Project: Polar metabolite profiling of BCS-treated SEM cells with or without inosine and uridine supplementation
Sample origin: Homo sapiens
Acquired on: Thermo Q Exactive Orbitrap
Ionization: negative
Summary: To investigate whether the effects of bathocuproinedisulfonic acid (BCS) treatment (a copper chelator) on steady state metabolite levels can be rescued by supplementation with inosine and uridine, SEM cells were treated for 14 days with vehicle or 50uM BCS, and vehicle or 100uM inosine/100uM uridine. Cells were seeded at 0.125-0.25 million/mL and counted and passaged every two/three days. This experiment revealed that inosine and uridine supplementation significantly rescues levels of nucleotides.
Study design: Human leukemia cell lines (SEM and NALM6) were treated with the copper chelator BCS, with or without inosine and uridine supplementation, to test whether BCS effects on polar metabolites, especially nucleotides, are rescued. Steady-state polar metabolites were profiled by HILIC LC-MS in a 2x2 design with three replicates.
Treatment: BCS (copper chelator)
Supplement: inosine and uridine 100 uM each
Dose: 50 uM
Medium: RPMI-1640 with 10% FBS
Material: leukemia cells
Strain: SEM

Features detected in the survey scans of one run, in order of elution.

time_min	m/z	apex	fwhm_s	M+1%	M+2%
9.82	212.998	7.3e4	20	-	-
9.84	155.000	6.8e5	7	11	-
9.84	309.046	5.6e5	14	-	-
9.84	316.036	4.8e5	9	-	-
9.84	277.037	3.0e5	13	-	-
9.84	133.021	3.0e5	14	-	-
9.84	131.036	2.9e5	13	-	-
9.84	321.027	2.5e5	18	-	-
9.84	445.053	2.4e5	13	-	-
9.84	201.039	2.3e5	13	-	-
9.84	133.020	2.3e5	13	-	-
9.84	463.053	1.7e5	11	-	-
9.84	201.022	1.3e5	26	-	-
9.84	321.063	1.3e5	8	-	-
9.84	465.069	1.3e5	15	-	-
9.84	509.059	1.1e5	21	-	-
9.84	359.025	1.1e5	13	-	-
9.84	273.072	1.1e5	12	-	-
9.84	132.975	1.0e5	16	-	-
9.84	174.964	8.9e4	19	-	-
9.84	351.056	7.9e4	12	-	-
9.84	377.042	6.4e4	6	-	-
9.86	481.064	2.2e5	20	-	-
9.86	373.022	2.2e5	8	-	-
9.86	359.006	1.8e5	12	-	-
9.86	347.002	1.7e5	9	-	-
9.86	238.979	1.7e5	30	-	-
9.86	307.030	1.5e5	13	-	-
9.86	463.072	1.4e5	15	-	-
9.86	178.008	1.3e5	15	-	-
9.86	260.992	1.3e5	45	-	-
9.86	281.051	1.3e5	16	-	-
9.86	320.031	1.2e5	6	-	-
9.86	451.052	1.1e5	23	-	-
9.86	476.047	1.1e5	12	-	-
9.86	407.063	1.1e5	22	-	-
9.86	221.067	1.0e5	13	-	-
9.86	440.073	9.6e4	24	-	-
9.86	231.015	8.3e4	16	-	-
9.86	248.973	8.2e4	15	-	-
9.86	394.068	8.0e4	12	-	-
9.86	345.024	7.7e4	7	-	-
9.86	276.041	7.0e4	7	-	-
9.86	372.025	5.6e4	9	-	-
9.87	365.036	1.3e6	13	14	-
9.87	78.959	3.3e5	28	-	-
9.87	521.058	2.7e5	13	-	-
9.87	315.016	2.1e5	11	-	-
9.87	421.042	8.6e4	13	-	-
9.87	93.034	7.7e4	13	-	-
9.87	267.072	6.7e4	6	-	-
9.87	169.989	6.6e4	9	-	-
9.87	171.104	6.5e4	8	-	-
9.87	461.039	6.0e4	9	-	-
9.89	112.989	8.0e5	17	-	-
9.89	174.014	3.5e5	22	-	-
9.89	215.033	1.6e5	15	-	-
9.89	579.101	1.6e5	8	-	-
9.89	236.988	1.2e5	14	-	-
9.89	458.902	7.9e4	15	-	-
9.89	115.078	6.9e4	16	-	-
9.89	291.008	6.9e4	8	-	-
9.91	461.057	2.4e5	19	-	-
9.91	381.067	2.3e5	22	-	-
9.91	564.963	2.2e5	11	-	-
9.91	395.063	2.2e5	15	-	-
9.91	507.043	1.4e5	7	-	-
9.91	198.005	1.0e5	28	-	-
9.91	108.005	8.2e4	6	-	-
9.91	144.032	8.1e4	8	-	-
9.91	466.088	8.0e4	9	-	-
9.91	427.028	6.2e4	5	-	-
9.93	321.046	1.1e6	16	11	-
9.93	303.036	7.1e5	21	-	-
9.93	467.084	2.8e5	17	-	-
9.93	297.883	2.3e5	35	-	-
9.93	493.064	1.5e5	26	-	-
9.93	427.042	1.5e5	8	-	-
9.93	391.088	1.2e5	25	-	-
9.93	156.014	8.6e4	15	-	-
9.93	319.048	8.0e4	14	-	-
9.95	389.017	6.1e5	11	14	-
9.95	289.033	5.6e5	15	-	-
9.95	537.053	4.5e5	9	-	-
9.95	257.030	1.7e5	19	-	-
9.95	388.020	1.7e5	12	-	-
9.95	213.041	9.5e4	12	-	-
9.95	181.026	8.7e4	26	-	-
9.97	539.069	2.9e5	26	-	-
9.97	263.041	1.8e5	28	-	-
9.97	172.959	1.7e5	15	-	-
9.97	409.032	1.5e5	7	-	-
9.99	440.998	2.3e5	17	-	-
9.99	477.068	1.6e5	23	-	-
9.99	185.010	1.5e5	30	-	-
9.99	326.973	1.2e5	8	-	-
9.99	190.013	1.1e5	6	-	-
10.01	134.990	5.0e5	5	-	-
10.01	310.988	3.0e5	51	-	-
10.01	480.982	2.5e5	14	-	-
10.01	249.062	2.3e5	9	-	-
10.01	143.109	1.4e5	43	-	-
10.01	171.031	1.3e5	25	-	-
10.01	115.041	8.3e4	14	-	-
10.03	459.001	7.7e5	13	-	-
10.03	497.055	2.2e5	10	-	-
10.05	217.036	7.1e5	15	-	-
10.05	531.083	1.8e5	9	-	-
10.05	445.004	1.2e5	6	-	-
10.05	129.057	9.7e4	14	-	-
10.07	273.025	3.6e5	22	-	-
10.07	598.102	1.7e5	13	-	-
10.07	197.010	1.7e5	10	-	-
10.07	139.024	1.5e5	21	-	-
10.07	185.113	1.3e5	33	-	-
10.09	228.997	1.2e6	53	-	-
10.09	157.013	9.5e5	42	-	-
10.09	72.993	7.9e5	7	-	-
10.09	282.020	5.4e5	14	-	-
10.09	795.054	2.9e5	10	-	-
10.09	200.998	2.4e5	86	-	-
10.09	157.016	1.5e5	21	-	-
10.09	117.016	1.1e5	14	-	-
10.11	307.047	1.2e6	24	-	-
10.11	135.038	1.2e6	19	-	-
10.11	135.022	8.0e5	12	-	-
10.11	155.000	6.9e5	16	-	-
10.11	135.015	3.7e5	15	-	-
10.11	452.992	3.7e5	19	-	-
10.11	89.006	3.0e5	14	-	-
10.11	218.024	2.2e5	19	-	-
10.11	74.001	1.9e5	15	-	-
10.11	74.025	1.5e5	65	-	-
10.13	105.758	4.8e5	29	-	-
10.13	290.008	3.3e5	8	-	-
10.13	101.003	1.7e5	31	-	-
10.13	519.190	1.4e5	15	-	-
10.13	111.021	1.0e5	14	-	-
10.15	647.005	1.3e6	10	34	-
10.15	534.969	1.3e6	13	20	-
10.15	438.982	1.2e6	14	-	-
10.15	438.022	6.5e5	17	22	-
10.15	261.025	5.2e5	12	-	-
10.15	195.052	4.2e5	15	-	-
10.15	437.005	3.3e5	14	-	-
10.15	332.062	2.6e5	19	-	-
10.15	212.998	1.7e5	8	-	-
10.17	207.025	6.7e5	10	-	-
10.17	207.007	4.6e5	9	-	-
10.17	278.056	3.4e5	15	-	-
10.17	423.069	3.4e5	23	-	-
10.17	88.986	2.9e5	37	-	-
10.17	101.005	2.3e5	23	-	-
10.17	86.001	1.5e5	15	-	-
10.19	134.988	1.1e6	14	-	-
10.19	207.006	6.9e5	19	-	-
10.19	155.000	6.0e5	12	-	-
10.19	422.984	4.8e5	36	-	-
10.19	306.051	2.9e5	20	-	-
10.19	206.938	2.3e5	13	-	-
10.19	713.505	1.8e5	21	-	-
10.20	279.052	1.2e6	35	-	-
10.20	422.055	4.4e5	24	-	-
10.20	422.050	3.9e5	16	-	-
10.20	135.046	2.9e5	17	-	-
10.20	164.029	2.3e5	13	-	-
10.20	533.205	2.1e5	20	-	-
10.20	439.985	1.8e5	13	-	-
10.22	135.027	1.6e6	12	-	-
10.22	135.073	1.3e6	17	-	-
10.22	134.991	7.6e5	13	-	-
10.22	304.982	7.1e5	64	-	-
10.22	423.253	4.5e5	23	-	-
10.22	135.048	2.8e5	24	-	-
10.22	207.095	2.7e5	10	-	-
10.22	289.115	2.3e5	13	-	-
10.22	242.013	2.0e5	27	-	-
10.24	402.995	1.5e6	16	13	-
10.24	424.055	3.8e5	27	38	-
10.24	311.062	3.4e5	21	-	-
10.24	602.987	3.2e5	60	-	-
10.24	422.784	3.1e5	19	-	-
10.24	527.066	1.7e5	13	-	-
10.24	174.014	1.3e5	10	-	-
10.24	307.033	1.1e5	10	-	-
10.26	380.036	1.1e6	28	30	-
10.26	112.989	8.5e5	43	-	-
10.26	101.025	6.2e5	114	-	-
10.26	367.486	5.0e5	14	-	-
10.26	545.968	3.1e5	17	-	-
10.26	184.980	1.6e5	9	-	-
10.26	280.056	1.4e5	10	-	-
10.26	128.008	1.1e5	27	-	-
10.26	227.202	9.6e4	6	-	-
10.28	134.049	5.6e5	43	-	-
10.28	587.979	2.4e5	21	-	-
10.28	130.016	1.6e5	10	-	-
10.28	965.989	1.5e5	22	-	-
10.28	185.113	1.2e5	5	-	-
10.28	243.015	1.1e5	16	-	-
10.30	426.021	1.1e6	19	-	-
10.30	364.041	7.6e5	22	-	-
10.30	392.903	3.5e5	10	-	-
10.30	319.044	2.7e5	22	-	-
10.30	483.043	2.5e5	30	-	-
10.30	757.968	1.8e5	29	-	-
10.30	137.037	1.6e5	12	-	-
10.30	437.005	1.4e5	16	-	-
10.30	229.987	1.2e5	39	-	-
10.30	382.965	1.1e5	8	-	-
10.30	119.036	1.1e5	20	-	-
10.30	85.004	1.0e5	15	-	-
10.30	172.987	1.0e5	9	-	-
10.32	379.067	5.1e5	19	-	-
10.32	189.022	2.4e5	21	-	-
10.32	228.984	2.2e5	23	-	-
10.32	188.983	2.0e5	42	-	-
10.32	146.047	1.9e5	13	-	-
10.32	258.985	1.4e5	25	-	-
10.32	84.009	1.3e5	97	-	-
10.32	230.000	1.0e5	21	-	-
10.34	309.046	9.4e5	15	17	-
10.34	135.074	7.6e5	5	-	-
10.34	264.473	5.4e5	17	-	-
10.34	76.970	4.4e5	367	-	-
10.34	78.959	3.4e5	20	-	-
10.34	422.797	2.7e5	34	-	-
10.34	317.015	1.8e5	8	-	-
10.34	260.992	1.1e5	15	-	-
10.34	206.936	1.1e5	11	-	-
10.34	180.060	7.7e4	25	-	-
10.36	168.985	7.2e5	82	-	-
10.36	362.993	2.2e5	75	-	-
10.36	322.980	1.8e5	39	-	-
10.36	198.987	1.5e5	11	-	-
10.36	440.998	1.2e5	16	-	-
10.36	145.052	1.2e5	20	-	-
10.36	82.030	1.1e5	8	-	-
10.38	110.026	5.7e5	113	-	-
10.38	557.080	2.2e5	20	-	-
10.38	212.998	1.2e5	48	-	-
10.38	151.982	1.0e5	27	-	-
10.40	241.012	4.1e5	14	-	-
10.40	365.043	1.8e5	18	-	-
10.40	190.037	1.5e5	40	-	-
10.40	276.987	1.0e5	83	-	-
10.42	135.072	5.7e5	15	-	-
10.42	267.035	3.2e5	28	-	-
10.42	379.007	1.4e5	14	-	-
10.42	93.034	1.3e5	14	-	-
10.42	238.979	1.1e5	16	-	-
10.42	519.190	1.1e5	9	-	-
10.44	362.041	1.5e6	25	-	-
10.44	134.988	4.3e5	6	-	-
10.44	72.993	2.9e5	5	-	-
10.44	465.088	1.1e5	19	-	-
10.46	137.026	1.5e5	33	-	-
10.46	281.051	1.5e5	18	-	-
10.46	221.031	1.1e5	14	-	-
10.46	174.042	1.0e5	28	-	-
10.46	161.037	7.8e4	8	-	-
10.48	134.991	2.8e5	11	-	-
10.48	372.003	1.8e5	13	-	-
10.48	603.990	1.3e5	11	-	-
10.48	141.021	8.8e4	7	-	-
10.48	168.014	8.7e4	6	-	-
10.48	172.987	8.0e4	25	-	-
10.48	261.025	7.8e4	7	-	-
10.50	423.078	1.7e5	22	-	-
10.50	178.993	1.7e5	97	-	-
10.50	350.975	1.1e5	26	-	-
10.50	321.027	9.2e4	25	-	-
10.50	115.078	7.7e4	34	-	-
10.52	341.073	1.1e6	16	15	-
10.52	505.083	8.8e4	9	-	-
10.52	82.961	7.4e4	50	-	-
10.52	385.008	7.1e4	8	-	-
10.52	227.022	6.9e4	11	-	-
10.54	81.046	1.5e5	26	-	-
10.54	467.048	1.3e5	13	-	-
10.54	182.060	9.3e4	29	-	-
10.54	382.039	8.3e4	25	-	-
10.54	357.970	7.8e4	12	-	-
10.55	72.993	2.9e5	22	-	-
10.55	166.055	2.4e5	18	-	-
10.55	263.041	2.0e5	23	-	-
10.55	667.024	2.0e5	28	-	-
10.55	451.073	1.7e5	29	-	-
10.55	521.058	1.4e5	34	-	-
10.55	399.042	1.0e5	35	-	-
10.55	157.088	9.2e4	19	-	-
10.55	212.974	8.3e4	39	-	-
10.55	171.007	8.2e4	18	-	-
10.55	309.992	7.6e4	22	-	-
10.57	87.009	8.8e5	14	-	-
10.57	368.055	6.7e4	11	-	-
10.57	461.073	6.3e4	12	-	-
10.57	118.024	5.8e4	9	-	-
10.59	75.009	1.4e6	7	-	-
10.59	256.236	1.7e5	67	-	-
10.59	135.015	1.2e5	20	-	-
10.59	73.029	1.2e5	28	-	-
10.59	197.003	1.2e5	21	-	-
10.59	357.047	9.8e4	18	-	-
10.59	394.991	9.2e4	9	-	-
10.59	295.031	8.4e4	15	-	-
10.59	395.083	8.3e4	39	-	-
10.59	294.179	8.0e4	24	-	-
10.59	146.019	7.6e4	61	-	-
10.59	178.015	6.0e4	28	-	-
10.59	113.037	5.6e4	11	-	-
10.61	334.010	1.3e6	16	-	-
10.61	89.024	1.1e6	48	-	-
10.61	275.041	2.6e5	28	-	-
10.61	156.031	9.5e4	20	-	-
10.61	299.041	8.7e4	15	-	-
10.61	188.021	8.4e4	24	-	-
10.61	95.014	7.2e4	13	-	-
10.61	219.176	7.1e4	9	-	-
10.61	244.059	6.1e4	7	-	-
10.61	203.020	5.0e4	13	-	-
10.63	303.083	8.5e5	14	12	-
10.63	285.073	3.6e5	12	-	-
10.63	291.016	1.6e5	16	-	-
10.63	368.976	1.2e5	16	-	-
10.63	115.041	1.2e5	20	-	-
10.63	82.030	8.3e4	22	-	-
10.63	533.086	8.1e4	8	-	-
10.63	181.026	5.1e4	7	-	-
10.65	326.964	1.0e5	33	-	-
10.65	439.072	6.8e4	9	-	-
10.67	689.007	1.1e5	24	-	-
10.67	336.327	1.0e5	57	-	-
10.67	233.155	7.4e4	31	-	-
10.67	100.012	7.1e4	6	-	-
10.67	485.095	6.9e4	7	-	-
10.69	235.046	5.8e5	19	13	-
10.69	184.986	1.9e5	20	-	-
10.69	319.011	1.7e5	12	-	-
10.69	78.959	1.7e5	6	-	-
10.69	423.260	1.2e5	15	-	-
10.69	421.996	1.1e5	11	-	-
10.69	246.990	9.2e4	13	-	-
10.69	121.042	6.7e4	18	-	-
10.69	121.004	6.4e4	13	-	-
10.69	161.037	5.7e4	11	-	-
10.71	402.011	3.5e5	19	-	-
10.71	263.021	2.6e5	14	-	-
10.71	120.003	1.8e5	14	-	-
10.71	297.883	1.7e5	37	-	-
10.71	558.113	1.2e5	20	-	-
10.71	387.015	7.6e4	22	-	-
10.71	173.046	5.2e4	8	-	-
10.71	210.041	4.5e4	14	-	-
10.71	373.020	4.5e4	15	-	-
10.73	379.088	2.9e5	87	-	-
10.73	128.000	1.3e5	46	-	-
10.73	303.016	9.7e4	18	-	-
10.73	422.786	9.7e4	11	-	-
10.73	421.042	9.1e4	29	-	-
10.73	291.053	7.7e4	22	-	-
10.73	249.062	7.2e4	24	-	-
10.73	181.993	6.8e4	14	-	-
10.73	187.026	6.5e4	5	-	-
10.75	75.009	1.0e6	8	-	-
10.75	96.960	6.4e5	27	-	-
10.75	239.004	2.8e5	45	-	-
10.75	149.010	2.1e5	16	-	-
10.75	96.009	1.4e5	9	-	-
10.75	351.025	7.6e4	11	-	-
10.75	469.083	7.0e4	11	-	-
10.77	265.056	3.3e5	16	-	-
10.77	227.202	1.1e5	82	-	-
10.77	194.997	8.0e4	31	-	-
10.77	238.008	7.7e4	37	-	-
10.77	231.051	7.5e4	17	-	-
10.77	340.203	5.9e4	12	-	-
10.77	427.959	5.5e4	6	-	-
10.79	261.948	3.0e5	20	-	-
10.79	295.885	1.9e5	46	-	-
10.79	525.053	1.8e5	18	-	-
10.79	477.069	1.7e5	45	-	-
10.79	201.005	1.0e5	13	-	-
10.79	213.041	9.5e4	15	-	-
10.79	524.077	6.4e4	28	-	-
10.79	519.190	6.3e4	9	-	-
10.79	524.058	5.4e4	5	-	-
10.81	365.035	3.2e5	19	21	-
10.81	541.085	1.9e5	26	-	-
10.81	461.057	1.5e5	19	-	-
10.81	404.028	1.4e5	21	-	-
10.81	175.018	1.2e5	13	-	-
10.81	301.035	9.0e4	16	-	-
10.81	312.172	8.8e4	34	-	-
10.81	257.030	7.7e4	18	-	-
10.81	181.027	7.4e4	12	-	-
10.81	164.029	7.3e4	9	-	-
10.81	537.053	7.2e4	8	-	-
10.81	113.001	6.3e4	32	-	-
10.83	254.979	1.8e5	28	-	-
